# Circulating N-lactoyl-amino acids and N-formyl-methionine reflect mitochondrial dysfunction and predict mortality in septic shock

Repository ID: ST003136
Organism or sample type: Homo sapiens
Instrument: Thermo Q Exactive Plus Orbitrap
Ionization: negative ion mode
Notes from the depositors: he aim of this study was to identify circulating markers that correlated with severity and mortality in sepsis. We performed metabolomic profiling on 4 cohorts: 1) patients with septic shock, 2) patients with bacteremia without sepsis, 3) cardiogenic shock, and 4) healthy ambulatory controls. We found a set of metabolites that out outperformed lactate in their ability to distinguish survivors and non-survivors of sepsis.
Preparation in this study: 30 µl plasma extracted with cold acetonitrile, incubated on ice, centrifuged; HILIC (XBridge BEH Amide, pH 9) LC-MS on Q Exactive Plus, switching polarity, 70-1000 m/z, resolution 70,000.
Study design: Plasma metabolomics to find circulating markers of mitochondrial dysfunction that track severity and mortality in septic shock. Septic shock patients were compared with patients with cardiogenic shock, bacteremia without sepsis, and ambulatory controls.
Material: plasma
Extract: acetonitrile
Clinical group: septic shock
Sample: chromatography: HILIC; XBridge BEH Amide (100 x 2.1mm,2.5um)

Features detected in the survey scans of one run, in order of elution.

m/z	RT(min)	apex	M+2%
769.012	6.30	7.5e4	-
227.005	6.30	6.5e4	-
727.002	6.30	6.2e4	-
195.051	6.32	8.4e5	-
103.004	6.32	4.7e5	-
165.041	6.32	3.6e5	-
166.984	6.32	2.5e5	-
515.099	6.32	2.3e5	-
157.523	6.32	1.9e5	-
539.034	6.32	1.5e5	-
113.036	6.32	1.1e5	-
127.052	6.32	1.1e5	-
605.006	6.32	1.0e5	-
156.029	6.32	9.9e4	-
253.032	6.32	9.2e4	-
82.954	6.32	9.0e4	-
173.057	6.32	8.3e4	-
325.077	6.32	6.2e4	-
117.056	6.32	5.6e4	-
523.002	6.32	5.4e4	-
223.058	6.32	5.3e4	-
304.079	6.32	4.6e4	-
97.030	6.32	4.4e4	-
627.113	6.34	7.9e5	34
649.095	6.34	7.1e5	39
261.073	6.34	5.4e5	-
671.077	6.34	4.9e5	34
116.929	6.34	4.2e5	-
351.009	6.34	3.6e5	18
693.059	6.34	3.3e5	37
240.001	6.34	2.5e5	-
115.004	6.34	2.4e5	-
347.003	6.34	2.3e5	-
117.016	6.34	2.0e5	-
201.026	6.34	2.0e5	-
342.000	6.34	2.0e5	-
146.046	6.34	1.9e5	-
112.040	6.34	1.8e5	-
116.983	6.34	1.7e5	-
247.094	6.34	1.6e5	-
128.035	6.34	1.6e5	-
431.023	6.34	1.5e5	-
395.056	6.34	1.2e5	-
191.056	6.34	1.2e5	-
78.265	6.34	1.2e5	-
391.002	6.34	1.1e5	-
293.176	6.34	1.1e5	-
156.016	6.34	1.1e5	-
189.041	6.34	9.4e4	-
174.041	6.34	7.8e4	-
733.052	6.34	7.7e4	-
433.012	6.34	6.8e4	-
110.010	6.34	6.1e4	-
207.015	6.34	6.0e4	-
171.139	6.34	4.3e4	-
203.068	6.36	1.3e5	-
389.126	6.36	1.2e5	-
283.030	6.36	8.5e4	-
143.108	6.36	7.2e4	-
157.994	6.36	7.1e4	-
124.040	6.36	6.8e4	-
152.047	6.36	6.3e4	-
404.105	6.36	5.8e4	-
285.121	6.36	4.0e4	-
162.960	6.38	5.3e4	-
87.009	6.40	8.4e5	-
396.115	6.40	1.0e5	-
114.933	6.40	8.6e4	-
96.970	6.40	6.6e4	-
155.059	6.40	4.3e4	-
83.025	6.42	6.6e5	-
255.048	6.42	2.1e5	-
126.905	6.42	7.9e4	-
130.087	6.42	7.8e4	-
134.047	6.42	5.1e4	-
255.060	6.44	3.4e5	-
285.990	6.44	1.6e5	-
93.010	6.44	1.3e5	-
277.042	6.44	1.2e5	-
508.219	6.44	1.1e5	-
359.046	6.44	8.9e4	-
182.989	6.44	8.7e4	-
352.146	6.44	6.6e4	-
302.948	6.44	5.3e4	-
384.951	6.44	4.6e4	-
310.935	6.44	4.4e4	-
286.917	6.44	4.3e4	-
353.150	6.46	4.1e5	-
185.076	6.46	3.6e5	-
416.145	6.46	2.3e5	-
145.014	6.46	1.9e5	-
229.094	6.46	1.5e5	-
262.955	6.46	1.1e5	-
220.945	6.46	8.5e4	-
196.994	6.46	7.6e4	-
171.041	6.46	7.3e4	-
435.153	6.46	6.0e4	-
325.114	6.46	5.6e4	-
335.139	6.46	4.9e4	-
173.958	6.46	4.8e4	-
474.942	6.46	4.3e4	-
172.958	6.48	4.7e5	-
114.980	6.48	7.3e4	-
296.038	6.50	7.9e5	9
344.006	6.50	2.7e5	-
318.020	6.50	9.3e4	-
143.071	6.50	4.3e4	-
190.036	6.52	8.7e5	-
274.105	6.52	3.8e5	-
149.009	6.52	3.7e5	-
240.938	6.52	1.8e5	-
79.957	6.52	1.1e5	-
342.998	6.52	8.2e4	-
116.960	6.52	4.0e4	-
238.892	6.54	5.0e5	-
178.963	6.54	5.0e5	-
97.960	6.54	5.0e5	-
96.964	6.54	4.6e5	-
230.031	6.54	4.1e5	-
336.859	6.54	3.9e5	-
367.069	6.54	3.9e5	-
96.928	6.54	3.3e5	-
96.992	6.54	3.3e5	-
207.015	6.54	2.6e5	-
456.809	6.54	2.3e5	-
218.905	6.54	2.3e5	-
358.841	6.54	2.1e5	-
232.884	6.54	1.6e5	-
380.823	6.54	1.5e5	-
478.790	6.54	1.3e5	-
142.051	6.54	1.3e5	-
114.933	6.54	1.2e5	-
120.938	6.54	1.2e5	-
411.021	6.54	1.1e5	-
236.078	6.54	1.0e5	-
136.953	6.54	6.7e4	-
358.851	6.54	6.6e4	-
208.937	6.54	5.9e4	-
433.002	6.54	5.8e4	-
143.916	6.54	5.7e4	-
240.888	6.54	5.5e4	-
382.869	6.54	5.4e4	-
129.092	6.54	5.4e4	-
180.943	6.54	4.8e4	-
202.941	6.54	4.5e4	-
220.940	6.54	4.4e4	-
262.869	6.54	4.1e4	-
95.953	6.54	3.9e4	-
260.874	6.56	4.5e5	-
342.877	6.56	2.0e5	-
402.805	6.56	1.5e5	-
96.965	6.56	1.5e5	-
134.916	6.56	1.3e5	-
276.847	6.56	1.2e5	-
227.104	6.56	1.1e5	-
96.956	6.56	9.9e4	-
324.970	6.56	8.4e4	-
254.866	6.56	8.1e4	-
96.930	6.56	7.7e4	-
270.939	6.56	7.7e4	-
374.815	6.56	6.8e4	-
484.808	6.56	6.5e4	-
418.779	6.56	6.4e4	-
287.954	6.56	5.0e4	-
396.797	6.56	4.7e4	-
454.984	6.56	4.0e4	-
173.009	6.58	7.2e5	-
194.906	6.58	4.8e5	-
85.030	6.58	4.6e5	-
282.949	6.58	2.7e5	-
210.973	6.58	1.9e5	-
288.950	6.58	1.6e5	-
322.941	6.58	1.2e5	-
209.976	6.58	6.5e4	-
424.880	6.58	5.3e4	-
171.911	6.58	4.4e4	-
190.018	6.58	3.9e4	-
116.929	6.60	6.2e5	-
172.958	6.60	5.1e5	-
195.051	6.60	3.1e5	-
335.047	6.62	6.8e5	-
73.030	6.62	5.6e5	-
391.008	6.62	2.4e5	-
175.025	6.62	1.9e5	-
142.020	6.64	6.2e5	-
395.063	6.64	2.7e5	-
248.973	6.64	1.1e5	-
266.981	6.64	7.3e4	-
92.026	6.64	6.6e4	-
233.078	6.66	8.1e5	-
115.077	6.66	1.4e5	-
185.093	6.66	1.2e5	-
100.041	6.66	9.0e4	-
159.114	6.68	8.8e5	-
114.056	6.68	5.0e5	-
157.098	6.68	4.9e5	-
86.025	6.68	3.6e5	-
123.545	6.68	3.0e5	-
174.041	6.68	2.3e5	-
201.088	6.68	2.1e5	-
171.077	6.68	2.0e5	-
348.999	6.68	1.6e5	-
373.010	6.68	1.5e5	-
87.032	6.68	1.5e5	-
74.025	6.68	1.3e5	-
175.072	6.68	1.2e5	-
129.067	6.68	1.1e5	-
102.038	6.68	9.8e4	-
238.094	6.68	9.1e4	-
643.104	6.70	8.0e5	-
215.068	6.70	8.0e5	-
203.104	6.70	5.8e5	-
164.510	6.70	5.7e5	-
165.010	6.70	4.8e5	-
347.004	6.70	3.8e5	-
369.060	6.70	2.8e5	-
77.298	6.70	2.7e5	-
292.251	6.70	2.5e5	-
625.114	6.70	2.4e5	-
173.093	6.70	2.2e5	-
989.104	6.70	2.1e5	-
73.023	6.70	2.1e5	-
244.001	6.70	1.6e5	-
169.977	6.70	1.6e5	-
101.048	6.70	1.4e5	-
116.072	6.70	1.3e5	-
189.088	6.70	1.3e5	-
636.084	6.70	1.2e5	-
102.020	6.70	1.2e5	-
158.046	6.70	1.2e5	-
90.019	6.70	1.0e5	-
721.069	6.72	5.5e5	-
340.022	6.72	3.8e5	-
379.069	6.72	3.5e5	-
328.830	6.72	3.1e5	-
82.259	6.72	2.6e5	-
203.068	6.72	1.9e5	-
145.098	6.72	1.2e5	-
173.057	6.72	1.2e5	-
157.062	6.72	1.1e5	-
105.047	6.72	7.2e4	-
366.986	6.74	3.0e5	-
367.069	6.74	1.8e5	-
215.010	6.74	1.3e5	-
973.141	6.74	9.8e4	-
396.083	6.76	6.1e5	-
402.104	6.76	2.0e5	-
176.002	6.76	1.8e5	-
291.255	6.76	1.4e5	-
112.937	6.76	9.9e4	-
160.025	6.76	9.9e4	-
936.198	6.76	8.6e4	-
102.064	6.76	6.9e4	-
111.009	6.78	7.5e5	-
87.009	6.78	5.5e5	-
96.970	6.78	3.8e5	-
353.054	6.78	2.8e5	-
391.009	6.78	2.5e5	-
118.999	6.78	2.5e5	-
91.030	6.78	2.4e5	-
105.019	6.78	1.3e5	-
205.035	6.80	3.2e5	-
363.039	6.80	1.2e5	-
219.015	6.80	1.2e5	-
272.072	6.80	1.1e5	-
74.025	6.80	9.6e4	-
957.176	6.80	8.2e4	-
148.041	6.80	7.7e4	-
157.087	6.80	4.7e4	-
216.071	6.80	3.9e4	-
92.035	6.82	6.9e5	-
83.025	6.82	6.7e5	-
313.005	6.82	2.6e5	-
627.139	6.82	1.6e5	-
665.086	6.82	1.4e5	-
441.070	6.82	8.8e4	-
158.994	6.82	8.5e4	-
143.021	6.82	8.2e4	-
127.040	6.82	8.1e4	-
312.009	6.82	7.8e4	-
389.062	6.82	6.7e4	-
350.042	6.82	5.2e4	-
351.038	6.84	2.1e5	-
305.063	6.84	1.8e5	-
433.015	6.84	1.7e5	-
86.025	6.84	1.2e5	-
649.121	6.84	9.2e4	-
90.028	6.84	8.0e4	-
154.999	6.84	5.2e4	-
703.037	6.84	5.0e4	-
162.049	6.84	4.7e4	-
173.009	6.86	7.8e5	-
449.153	6.86	5.0e5	-
351.022	6.86	1.8e5	10
401.070	6.86	1.1e5	-
687.069	6.86	6.4e4	-
671.103	6.86	4.2e4	-
88.988	6.88	8.7e5	-
335.048	6.88	5.5e5	-
112.052	6.88	2.3e5	-
294.994	6.88	2.1e5	-
373.003	6.88	1.5e5	-
122.025	6.88	1.1e5	-
227.087	6.88	6.3e4	-
224.073	6.88	6.0e4	-
117.056	6.88	5.3e4	-
248.023	6.88	4.9e4	-
515.018	6.88	4.6e4	-
709.054	6.88	4.5e4	-
101.061	6.90	8.8e5	-
392.132	6.90	9.5e4	-
261.073	6.90	7.6e4	-
116.035	6.90	7.1e4	-
177.041	6.90	4.7e4	-
191.107	6.92	1.1e5	-
115.004	6.92	1.0e5	-
439.033	6.92	9.7e4	-
158.989	6.92	7.6e4	-
335.158	6.92	7.5e4	-
130.087	6.92	7.0e4	-
196.976	6.92	6.9e4	-
130.051	6.92	5.2e4	-
118.942	6.92	5.0e4	-
255.060	6.92	4.0e4	-
342.000	6.94	3.3e5	-
381.048	6.94	3.2e5	-
357.030	6.94	2.7e5	-
380.052	6.94	9.6e4	-
455.007	6.94	9.1e4	-
191.056	6.94	8.0e4	-
141.011	6.94	5.7e4	-
146.046	6.94	5.5e4	-
141.013	6.94	4.8e4	-
200.945	6.94	4.3e4	-
296.038	6.96	2.1e5	-
112.041	6.96	1.6e5	-
240.001	6.96	8.8e4	-
117.016	6.96	6.0e4	-
293.135	6.96	3.9e4	-
103.004	6.98	3.7e5	-
83.014	6.98	5.7e4	-
134.018	6.98	4.5e4	-
210.973	6.98	4.0e4	-
129.019	7.00	9.0e5	-
87.009	7.00	6.8e5	-
101.025	7.00	4.8e5	-
195.051	7.00	2.8e5	-
190.018	7.00	5.3e4	-
203.068	7.02	9.3e4	-
137.996	7.02	4.0e4	-
85.005	7.04	4.0e5	-
307.151	7.04	1.9e5	-
313.172	7.04	6.3e4	-
126.031	7.04	4.9e4	-
120.013	7.07	2.5e5	-
145.014	7.07	1.2e5	-
151.985	7.07	5.6e4	-
260.999	7.09	1.8e5	-
122.976	7.09	6.1e4	-
300.991	7.09	4.9e4	-
343.003	7.09	4.1e4	-
155.046	7.11	1.1e5	-
119.976	7.11	8.7e4	-
101.061	7.15	8.4e5	-
96.970	7.15	8.1e5	-
303.132	7.15	4.9e4	-
202.120	7.20	4.7e4	-
114.980	7.22	9.2e4	-
723.709	7.22	6.8e4	-
722.709	7.22	6.5e4	-
196.984	7.22	5.8e4	-
116.960	7.24	4.5e4	-
180.952	7.24	4.1e4	-
368.060	7.24	3.9e4	-
82.954	7.26	6.9e4	-
126.905	7.26	5.8e4	-
427.054	7.28	7.7e4	-
344.959	7.37	6.6e4	-
83.025	7.41	5.4e5	-
100.986	7.41	2.4e5	-
204.971	7.41	1.2e5	-
246.982	7.44	2.3e5	-
215.033	7.44	7.1e4	-
142.996	7.44	6.6e4	-
345.016	7.46	6.4e4	-
182.989	7.48	4.4e4	-
91.030	7.50	1.6e5	-
302.948	7.50	5.8e4	-
220.945	7.52	1.1e5	-
144.976	7.52	4.0e4	-
201.136	7.57	1.7e5	-
262.956	7.59	1.4e5	-
410.988	7.59	4.1e4	-
263.013	7.61	1.1e5	-
116.973	7.68	6.3e4	-
328.985	7.70	8.6e4	-
182.032	7.79	1.9e5	-
286.974	7.79	6.9e4	-
167.021	7.79	6.7e4	-
181.010	7.81	4.7e5	-
